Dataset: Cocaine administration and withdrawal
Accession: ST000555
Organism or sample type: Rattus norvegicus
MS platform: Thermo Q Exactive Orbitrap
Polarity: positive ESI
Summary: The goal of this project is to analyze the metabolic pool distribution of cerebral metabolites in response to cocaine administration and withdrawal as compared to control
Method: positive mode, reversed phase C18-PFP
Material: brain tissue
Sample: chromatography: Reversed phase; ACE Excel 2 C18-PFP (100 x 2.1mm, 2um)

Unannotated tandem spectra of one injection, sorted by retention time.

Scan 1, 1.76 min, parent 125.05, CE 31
57.18 (3) 58.29 (1) 67.12 (1) 68.26 (7) 69.18 (36) 79.14 (5) 81.12 (17) 82.11 (19) 83.10 (7) 84.16 (3) 93.07 (3) 95.07 (4) 96.10 (7) 97.16 (20) 98.12 (2) 106.23 (7) 107.07 (100) 108.12 (6) 109.17 (2) 125.13 (15)

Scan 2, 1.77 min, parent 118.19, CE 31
72.12 (100) 100.11 (2)

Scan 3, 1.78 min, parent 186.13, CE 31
77.09 (3) 85.16 (2) 95.09 (6) 97.06 (5) 100.13 (3) 104.07 (6) 107.14 (3) 109.07 (4) 110.14 (50) 111.17 (7) 112.20 (2) 120.06 (9) 121.20 (2) 123.18 (22) 124.19 (2) 125.12 (6) 126.19 (6) 127.19 (2) 129.09 (3) 138.15 (7) 139.17 (19) 140.13 (15) 141.07 (5) 142.06 (4) 143.06 (12) 149.19 (8) 150.22 (3) 151.12 (15) 153.04 (5) 154.08 (5) 157.19 (25) 158.14 (25) 167.08 (100) 168.27 (63) 169.09 (98) 170.05 (43)

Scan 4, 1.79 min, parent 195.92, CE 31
70.15 (7) 89.17 (21) 107.17 (3) 133.11 (22) 134.19 (2) 135.17 (1) 136.14 (1) 137.21 (8) 138.18 (6) 149.12 (9) 150.15 (3) 151.13 (11) 152.16 (2) 154.12 (36) 163.97 (100) 167.09 (2) 168.14 (1) 177.08 (14) 178.05 (61) 179.18 (8)

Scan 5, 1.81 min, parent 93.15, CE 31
57.17 (11) 75.08 (100)

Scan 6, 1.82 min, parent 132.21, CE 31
86.12 (100) 113.01 (1) 114.07 (2) 115.14 (1)

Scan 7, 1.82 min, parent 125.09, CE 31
57.18 (3) 58.42 (2) 67.25 (2) 68.16 (6) 69.18 (14) 79.18 (5) 80.11 (2) 81.17 (23) 82.17 (13) 83.18 (6) 84.13 (2) 93.16 (5) 95.17 (3) 96.16 (9) 97.04 (21) 98.17 (4) 107.03 (100) 108.16 (8) 109.13 (2) 125.15 (12)

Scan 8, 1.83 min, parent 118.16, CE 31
72.13 (100) 100.11 (3)

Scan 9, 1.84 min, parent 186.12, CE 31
77.10 (1) 95.04 (2) 104.19 (2) 110.19 (14) 111.16 (2) 120.05 (2) 123.19 (7) 125.10 (1) 126.16 (2) 134.06 (100) 135.07 (7) 138.08 (2) 139.13 (4) 140.12 (3) 141.12 (1) 143.09 (3) 149.20 (2) 151.17 (5) 153.01 (2) 154.11 (1) 157.12 (6) 158.10 (2) 167.07 (26) 168.16 (18) 169.03 (27) 170.03 (14)

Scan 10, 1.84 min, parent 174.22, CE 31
126.34 (2) 127.19 (24) 128.16 (100) 129.20 (5) 156.07 (2) 157.09 (4)

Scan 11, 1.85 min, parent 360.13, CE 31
124.11 (3) 180.10 (4) 198.08 (100)

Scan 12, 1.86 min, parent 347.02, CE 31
128.18 (5) 174.15 (100)

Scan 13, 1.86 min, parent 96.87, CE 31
55.23 (23) 69.34 (100) 78.93 (24)

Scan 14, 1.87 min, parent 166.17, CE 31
120.09 (100) 121.19 (3) 149.10 (4)

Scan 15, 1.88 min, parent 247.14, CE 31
72.20 (12) 118.10 (100) 130.09 (2) 164.15 (1) 184.12 (5) 200.12 (2) 201.14 (2) 228.27 (5) 229.09 (13) 230.09 (32)

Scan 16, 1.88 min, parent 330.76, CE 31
120.12 (7) 166.07 (100) 313.15 (1)

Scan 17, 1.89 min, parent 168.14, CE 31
120.13 (18) 121.13 (100) 122.21 (4) 150.09 (4)

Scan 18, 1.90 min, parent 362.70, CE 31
166.21 (2) 195.21 (2) 197.15 (1) 198.15 (1) 200.12 (2) 287.07 (1) 315.95 (3) 317.13 (1) 344.14 (100) 345.25 (7)

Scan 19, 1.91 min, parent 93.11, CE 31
57.10 (14) 75.13 (100)

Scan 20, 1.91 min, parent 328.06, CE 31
310.16 (100)

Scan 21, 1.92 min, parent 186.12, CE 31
77.06 (4) 85.26 (2) 95.09 (6) 97.19 (1) 100.09 (2) 104.14 (4) 107.23 (2) 110.12 (32) 111.11 (4) 113.11 (1) 115.13 (1) 120.09 (6) 123.12 (24) 124.35 (1) 125.18 (3) 126.16 (5) 129.20 (2) 138.18 (2) 139.09 (12) 140.17 (10) 141.19 (4) 142.10 (2) 142.99 (9) 144.15 (1) 149.21 (4) 150.43 (3) 151.10 (14) 153.24 (5) 154.02 (4) 155.10 (2) 157.05 (15) 158.10 (6) 167.07 (60) 168.26 (46) 169.05 (100) 170.02 (45)

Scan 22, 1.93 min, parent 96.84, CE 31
55.19 (38) 67.23 (6) 68.21 (15) 69.20 (77) 79.14 (100) 97.11 (9)

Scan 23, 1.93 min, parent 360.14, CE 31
124.08 (4) 180.09 (5) 198.10 (100)

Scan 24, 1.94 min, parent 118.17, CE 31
72.10 (100) 100.10 (2)

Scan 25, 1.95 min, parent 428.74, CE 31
347.68 (100)

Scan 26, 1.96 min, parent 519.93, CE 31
154.18 (3) 196.12 (100) 357.98 (26)

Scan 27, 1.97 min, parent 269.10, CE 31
206.07 (13) 223.09 (29) 251.98 (100) 253.04 (3)

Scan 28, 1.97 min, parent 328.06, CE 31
310.15 (100)

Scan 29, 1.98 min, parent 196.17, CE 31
70.12 (3) 89.15 (11) 121.08 (100) 133.12 (12) 140.09 (6) 151.04 (3) 153.21 (2) 154.16 (1) 163.96 (60) 168.08 (86) 169.21 (7) 177.07 (7) 178.02 (4) 179.08 (1) 181.07 (12) 182.09 (2) 196.19 (4)

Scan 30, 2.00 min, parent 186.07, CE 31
71.17 (2) 75.14 (2) 77.18 (2) 83.19 (2) 95.17 (6) 97.16 (2) 104.02 (4) 107.17 (2) 110.04 (44) 111.19 (3) 116.26 (2) 120.09 (4) 121.27 (2) 123.16 (25) 125.21 (5) 126.17 (8) 127.30 (2) 138.18 (3) 139.16 (17) 140.20 (8) 141.12 (5) 142.28 (4) 143.08 (7) 149.17 (8) 150.12 (3) 151.14 (15) 153.10 (4) 154.08 (3) 155.09 (2) 157.13 (18) 158.13 (4) 167.08 (87) 168.22 (41) 169.04 (100) 170.09 (38) 177.83 (2)

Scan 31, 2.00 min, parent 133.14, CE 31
73.18 (6) 86.15 (100) 87.16 (9) 89.14 (2) 97.15 (2) 101.09 (13) 104.18 (1) 105.18 (2) 114.22 (4) 115.04 (25)

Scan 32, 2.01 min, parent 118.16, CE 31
72.10 (100) 100.07 (2)

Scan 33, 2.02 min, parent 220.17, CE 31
72.11 (3) 90.17 (39) 116.11 (4) 174.23 (3) 184.09 (26) 185.18 (1) 202.09 (100) 203.18 (4)

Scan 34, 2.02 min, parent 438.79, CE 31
137.31 (3) 152.18 (38) 153.26 (6) 156.15 (4) 176.12 (4) 196.09 (13) 223.13 (100) 224.05 (12) 276.17 (5) 277.32 (3) 278.05 (3) 283.95 (4) 308.35 (3) 319.02 (7) 352.91 (3) 362.95 (11) 363.77 (4) 367.02 (3) 373.43 (9) 376.19 (9) 378.66 (7) 382.54 (3) 392.19 (4) 394.56 (4) 406.58 (5) 410.50 (7) 412.21 (3) 415.14 (4) 420.07 (15) 421.24 (32) 422.80 (7) 423.78 (3) 424.79 (5) 428.77 (8) 429.68 (3) 430.61 (3)

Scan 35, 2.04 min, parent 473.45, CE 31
155.98 (5) 157.13 (77) 158.25 (6) 185.04 (100) 186.11 (13) 196.18 (3) 221.22 (4) 249.16 (9) 250.10 (4) 251.29 (6) 256.11 (13) 257.41 (4) 271.25 (11) 271.93 (2) 337.69 (8) 358.05 (4) 363.86 (2) 365.18 (3) 370.26 (2) 400.14 (2) 412.31 (4) 427.53 (2) 435.07 (6) 437.30 (2) 442.70 (3) 448.00 (13) 448.70 (3) 449.75 (2) 454.33 (4) 455.34 (28) 455.99 (6) 457.97 (3) 458.62 (2) 463.64 (3) 464.61 (3) 465.96 (4)

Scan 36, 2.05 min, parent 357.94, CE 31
137.17 (3) 154.10 (4) 196.13 (100) 268.17 (2) 268.85 (2) 269.89 (1) 296.98 (1) 311.28 (2) 313.27 (1) 340.15 (2) 341.00 (2)

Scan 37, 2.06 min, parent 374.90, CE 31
136.03 (3) 180.22 (6) 184.04 (5) 185.19 (4) 189.32 (5) 198.25 (3) 221.12 (4) 228.34 (4) 232.30 (4) 234.76 (3) 246.16 (4) 271.16 (5) 272.29 (8) 287.07 (5) 299.02 (33) 300.07 (9) 313.68 (3) 316.37 (10) 320.37 (6) 329.50 (3) 330.15 (6) 332.20 (5) 333.83 (6) 335.05 (6) 336.32 (7) 340.14 (31) 342.17 (11) 343.08 (4) 346.66 (4) 347.34 (4) 356.06 (36) 357.25 (70) 358.09 (100) 359.04 (22) 365.02 (9) 365.65 (4)

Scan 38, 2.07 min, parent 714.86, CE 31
223.38 (9) 304.08 (7) 357.88 (100) 484.46 (7) 492.09 (6) 507.19 (6) 516.92 (6) 536.07 (6) 542.63 (10) 552.18 (11) 553.34 (6) 593.92 (9) 602.44 (8) 612.75 (11) 614.09 (6) 625.59 (20) 626.30 (6) 631.76 (11) 637.91 (7) 639.95 (5) 653.55 (15) 656.85 (7) 668.36 (5) 670.38 (17) 672.66 (5) 674.34 (6) 675.48 (12) 681.04 (5) 685.99 (9) 690.32 (11) 695.13 (25) 696.02 (13) 697.18 (9) 699.05 (6) 704.73 (6) 705.72 (17)

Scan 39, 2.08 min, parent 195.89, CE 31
58.12 (1) 70.12 (13) 89.14 (4) 133.15 (5) 135.16 (1) 137.08 (47) 138.20 (2) 149.08 (1) 150.29 (2) 151.06 (6) 152.16 (1) 154.04 (100) 163.92 (67) 167.10 (3) 168.04 (2) 177.09 (7) 178.02 (8) 179.09 (7) 181.48 (1)

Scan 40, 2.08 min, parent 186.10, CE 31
77.12 (2) 95.17 (3) 97.18 (2) 107.10 (2) 109.31 (4) 110.09 (50) 111.11 (8) 114.23 (2) 115.15 (2) 120.07 (3) 121.25 (2) 123.12 (19) 125.09 (48) 126.09 (38) 127.20 (5) 129.02 (3) 138.28 (4) 139.13 (17) 140.20 (11) 141.18 (4) 142.22 (4) 143.16 (8) 145.02 (2) 149.13 (8) 150.25 (6) 151.14 (10) 152.95 (4) 154.03 (5) 156.26 (2) 157.10 (16) 158.10 (6) 159.03 (3) 167.05 (100) 168.18 (45) 169.03 (88) 170.13 (19)
